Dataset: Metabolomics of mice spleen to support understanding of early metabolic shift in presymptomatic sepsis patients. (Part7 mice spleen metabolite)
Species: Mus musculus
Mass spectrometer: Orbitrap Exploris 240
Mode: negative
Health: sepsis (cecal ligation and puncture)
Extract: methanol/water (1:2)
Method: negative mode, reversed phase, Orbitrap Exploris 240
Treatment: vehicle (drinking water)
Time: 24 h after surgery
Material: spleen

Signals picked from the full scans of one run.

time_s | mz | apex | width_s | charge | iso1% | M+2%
383 | 260.104 | 9.3e4 | 3 | - | - | -
383 | 388.005 | 6.9e4 | 3 | - | - | -
383 | 259.130 | 3.6e4 | 3 | - | - | -
384 | 648.301 | 1.3e5 | 3 | 2 | 77 | -
384 | 755.367 | 7.5e4 | 3 | 2 | 79 | -
384 | 331.141 | 7.1e4 | 3 | - | - | -
384 | 364.188 | 6.1e4 | 3 | - | - | -
384 | 293.114 | 1.2e5 | 3 | - | - | -
384 | 261.088 | 1.0e5 | 3 | - | - | -
384 | 444.197 | 4.9e4 | 2 | - | - | -
385 | 313.100 | 9.9e4 | 3 | - | - | -
385 | 709.858 | 9.1e4 | 3 | 2 | 75 | -
385 | 419.042 | 6.5e4 | 3 | - | - | -
385 | 344.219 | 4.0e4 | 3 | - | - | -
386 | 304.130 | 1.5e5 | 3 | - | - | -
386 | 277.123 | 1.4e5 | 3 | - | - | -
386 | 690.347 | 8.1e4 | 3 | - | - | -
386 | 340.118 | 7.6e4 | 3 | - | - | -
386 | 396.022 | 6.1e4 | 3 | - | - | -
386 | 366.011 | 5.7e4 | 3 | - | - | -
387 | 788.935 | 1.2e5 | 3 | 2 | 104 | -
387 | 428.045 | 1.2e5 | 3 | - | - | -
387 | 438.073 | 1.1e5 | 3 | - | - | -
387 | 418.016 | 7.3e4 | 3 | - | - | -
388 | 761.384 | 4.8e4 | 3 | - | - | -
388 | 332.125 | 1.3e5 | 3 | - | - | -
388 | 213.964 | 1.1e5 | 5 | - | - | -
388 | 470.262 | 1.1e5 | 3 | - | - | -
388 | 314.209 | 8.0e4 | 3 | - | - | -
389 | 128.878 | 2.2e5 | 106 | - | - | -
389 | 388.095 | 1.3e5 | 3 | - | - | -
389 | 378.065 | 1.2e5 | 2 | - | - | -
389 | 368.036 | 5.9e4 | 3 | - | - | -
389 | 269.975 | 5.4e4 | 4 | - | - | -
389 | 550.253 | 3.9e4 | 8 | - | - | -
389 | 427.220 | 3.9e4 | 3 | - | - | -
390 | 185.845 | 1.7e5 | 69 | - | - | -
390 | 446.158 | 7.7e4 | 3 | - | - | -
390 | 134.875 | 3.9e4 | 37 | - | - | -
390 | 280.004 | 3.5e4 | 3 | - | - | -
390 | 406.050 | 1.7e5 | 3 | - | - | -
390 | 396.022 | 1.3e5 | 3 | - | - | -
391 | 318.110 | 1.3e5 | 3 | - | - | -
391 | 371.266 | 1.0e5 | 3 | - | - | -
391 | 271.166 | 5.7e4 | 3 | - | - | -
391 | 130.875 | 4.4e4 | 77 | - | - | -
391 | 185.884 | 3.8e4 | 39 | - | - | -
392 | 400.031 | 2.2e5 | 2 | - | - | -
392 | 390.002 | 2.1e5 | 3 | - | - | -
392 | 363.065 | 1.4e5 | 3 | - | - | -
392 | 499.239 | 1.2e5 | 3 | - | - | -
392 | 331.128 | 1.2e5 | 3 | - | - | -
392 | 307.130 | 8.1e4 | 3 | - | - | -
392 | 399.273 | 7.6e4 | 3 | - | - | -
392 | 476.050 | 6.6e4 | 3 | - | - | -
392 | 230.997 | 6.5e4 | 3 | - | - | -
392 | 385.246 | 6.4e4 | 2 | - | - | -
392 | 257.049 | 6.0e4 | 3 | - | - | -
392 | 916.461 | 8.8e4 | 3 | 3 | 165 | -
392 | 878.452 | 8.0e4 | 3 | - | - | -
393 | 449.205 | 1.8e5 | 7 | 1 | 25 | -
394 | 133.907 | 6.0e4 | 13 | - | - | -
394 | 187.842 | 3.7e4 | 9 | - | - | -
395 | 330.204 | 2.2e5 | 3 | - | - | -
395 | 538.245 | 5.9e4 | 3 | 2 | 73 | -
395 | 334.178 | 4.3e4 | 3 | - | - | -
396 | 472.058 | 9.2e4 | 3 | - | - | -
396 | 343.198 | 7.6e4 | 7 | - | - | -
396 | 462.029 | 7.3e4 | 3 | - | - | -
396 | 316.188 | 6.0e4 | 4 | - | - | -
396 | 403.200 | 3.4e4 | 4 | - | - | -
396 | 368.036 | 2.3e5 | 3 | - | - | -
396 | 390.225 | 2.0e5 | 3 | - | - | -
396 | 286.177 | 1.7e5 | 3 | - | - | -
396 | 407.215 | 1.5e5 | 3 | - | - | -
396 | 300.193 | 1.2e5 | 3 | - | - | -
396 | 370.033 | 1.1e5 | 3 | - | - | -
396 | 344.219 | 1.1e5 | 3 | - | - | -
396 | 343.096 | 9.2e4 | 3 | - | - | -
396 | 311.159 | 9.0e4 | 3 | - | - | -
396 | 456.081 | 5.8e4 | 3 | - | - | -
396 | 401.071 | 5.2e4 | 3 | - | - | -
396 | 345.096 | 4.9e4 | 3 | - | - | -
396 | 391.043 | 3.6e4 | 3 | - | - | -
397 | 413.204 | 1.1e5 | 3 | - | - | -
397 | 366.146 | 7.8e4 | 4 | - | - | -
397 | 530.188 | 5.3e4 | 2 | - | - | -
398 | 250.884 | 5.2e4 | 72 | - | - | -
398 | 390.204 | 8.3e4 | 5 | - | - | -
400 | 326.208 | 9.0e4 | 3 | - | - | -
400 | 334.123 | 7.1e4 | 3 | - | - | -
400 | 159.066 | 5.8e4 | 3 | - | - | -
400 | 428.288 | 1.5e5 | 3 | - | - | -
400 | 241.119 | 6.1e4 | 3 | - | - | -
401 | 373.188 | 7.1e4 | 4 | - | - | -
401 | 954.803 | 6.2e4 | 3 | 3 | 120 | -
401 | 916.460 | 5.6e4 | 2 | 3 | 104 | -
402 | 388.094 | 2.3e5 | 3 | - | - | -
402 | 378.065 | 1.6e5 | 3 | - | - | -
402 | 133.907 | 6.9e4 | 6 | - | - | -
402 | 430.006 | 6.0e4 | 3 | - | - | -
402 | 364.188 | 6.0e4 | 3 | - | - | -
403 | 172.868 | 2.3e5 | 106 | - | - | -
403 | 92.920 | 1.0e5 | 107 | - | - | -
403 | 136.872 | 4.3e4 | 43 | - | - | -
403 | 154.974 | 4.0e4 | 68 | - | - | -
404 | 242.852 | 4.3e4 | 49 | - | - | -
404 | 405.251 | 1.1e5 | 3 | - | - | -
404 | 193.839 | 4.3e4 | 25 | - | - | -
404 | 125.899 | 4.2e4 | 45 | - | - | -
405 | 121.029 | 9.3e4 | 4 | - | - | -
406 | 148.879 | 1.5e5 | 42 | - | - | -
406 | 161.850 | 1.3e5 | 16 | - | - | -
406 | 219.863 | 1.3e5 | 18 | - | - | -
406 | 163.847 | 1.2e5 | 18 | - | - | -
406 | 129.867 | 1.1e5 | 17 | - | - | -
406 | 279.906 | 8.1e4 | 40 | - | - | -
406 | 223.902 | 7.1e4 | 59 | - | - | -
406 | 401.241 | 6.4e4 | 3 | - | - | -
406 | 452.238 | 6.0e4 | 3 | - | - | -
406 | 213.873 | 5.7e4 | 27 | - | - | -
406 | 243.135 | 5.7e4 | 3 | - | - | -
406 | 226.900 | 4.6e4 | 57 | - | - | -
406 | 201.889 | 1.9e5 | 42 | - | - | -
406 | 422.078 | 1.7e5 | 3 | - | - | -
406 | 412.050 | 1.4e5 | 3 | - | - | -
406 | 209.834 | 1.2e5 | 16 | - | - | -
406 | 233.861 | 1.2e5 | 26 | - | - | -
406 | 660.279 | 9.1e4 | 3 | - | - | -
406 | 228.846 | 8.8e4 | 19 | - | - | -
406 | 214.867 | 6.8e4 | 15 | - | - | -
406 | 207.012 | 6.4e4 | 3 | - | - | -
406 | 293.885 | 5.8e4 | 18 | - | - | -
406 | 197.808 | 5.7e4 | 11 | - | - | -
406 | 187.873 | 5.6e4 | 17 | - | - | -
406 | 404.018 | 5.2e4 | 3 | - | - | -
406 | 195.811 | 4.6e4 | 15 | - | - | -
406 | 283.856 | 4.5e4 | 10 | - | - | -
406 | 191.860 | 4.1e4 | 42 | - | - | -
406 | 165.844 | 3.7e4 | 25 | - | - | -
406 | 580.771 | 3.5e4 | 5 | - | - | -
406 | 193.857 | 3.5e4 | 17 | - | - | -
407 | 230.843 | 6.1e4 | 17 | - | - | -
407 | 307.130 | 5.6e4 | 3 | - | - | -
408 | 153.900 | 1.3e5 | 105 | - | - | -
408 | 123.878 | 6.6e4 | 36 | - | - | -
408 | 102.934 | 5.3e4 | 22 | - | - | -
408 | 344.219 | 4.4e4 | 3 | - | - | -
408 | 316.801 | 6.9e4 | 64 | - | - | -
408 | 210.867 | 5.3e4 | 63 | - | - | -
408 | 185.875 | 4.1e4 | 16 | - | - | -
408 | 174.865 | 4.0e4 | 29 | - | - | -
409 | 183.848 | 2.5e5 | 70 | - | - | -
409 | 328.224 | 2.1e5 | 3 | - | - | -
409 | 203.886 | 1.1e5 | 42 | - | - | -
409 | 235.858 | 8.2e4 | 28 | - | - | -
410 | 271.065 | 6.1e4 | 3 | - | - | -
410 | 289.895 | 4.3e4 | 56 | - | - | -
410 | 330.204 | 6.9e4 | 3 | - | - | -
410 | 136.902 | 3.7e4 | 39 | - | - | -
411 | 404.018 | 2.2e5 | 3 | - | - | -
411 | 345.143 | 1.8e5 | 3 | - | - | -
411 | 377.081 | 1.5e5 | 3 | - | - | -
411 | 445.068 | 8.2e4 | 3 | - | - | -
411 | 379.081 | 7.1e4 | 3 | - | - | -
411 | 331.036 | 7.0e4 | 3 | - | - | -
411 | 91.912 | 6.9e4 | 61 | - | - | -
411 | 367.012 | 6.6e4 | 3 | - | - | -
411 | 377.042 | 6.5e4 | 3 | - | - | -
411 | 413.130 | 6.4e4 | 3 | - | - | -
411 | 490.066 | 5.7e4 | 2 | - | - | -
411 | 523.012 | 5.7e4 | 2 | - | - | -
411 | 357.214 | 4.7e4 | 6 | - | - | -
411 | 219.951 | 4.4e4 | 28 | - | - | -
412 | 300.193 | 1.1e5 | 3 | - | - | -
412 | 236.979 | 8.3e4 | 4 | - | - | -
412 | 133.907 | 7.9e4 | 29 | - | - | -
412 | 498.341 | 6.5e4 | 2 | - | - | -
412 | 159.897 | 5.8e4 | 41 | - | - | -
412 | 372.214 | 5.2e4 | 3 | - | - | -
412 | 281.903 | 4.9e4 | 4 | - | - | -
412 | 127.942 | 3.6e4 | 15 | - | - | -
412 | 624.268 | 1.7e5 | 3 | 1 | 37 | -
412 | 340.224 | 6.1e4 | 5 | - | - | -
413 | 149.887 | 1.9e5 | 63 | - | - | -
413 | 937.458 | 9.6e4 | 3 | 1 | 63 | -
414 | 545.252 | 1.5e5 | 3 | - | - | -
414 | 357.128 | 1.4e5 | 3 | - | - | -
414 | 289.141 | 1.4e5 | 3 | - | - | -
414 | 243.135 | 8.3e4 | 3 | - | - | -
414 | 178.880 | 6.5e4 | 30 | - | - | -
414 | 245.887 | 6.2e4 | 37 | - | - | -
414 | 240.872 | 5.8e4 | 37 | - | - | -
414 | 159.869 | 4.8e4 | 39 | - | - | -
414 | 155.897 | 4.5e4 | 37 | - | - | -
414 | 242.887 | 4.0e4 | 20 | - | - | -
415 | 243.890 | 1.7e5 | 60 | - | - | -
415 | 562.267 | 1.2e5 | 3 | - | - | -
415 | 270.971 | 6.5e4 | 52 | - | - | -
415 | 456.062 | 6.3e4 | 3 | - | - | -
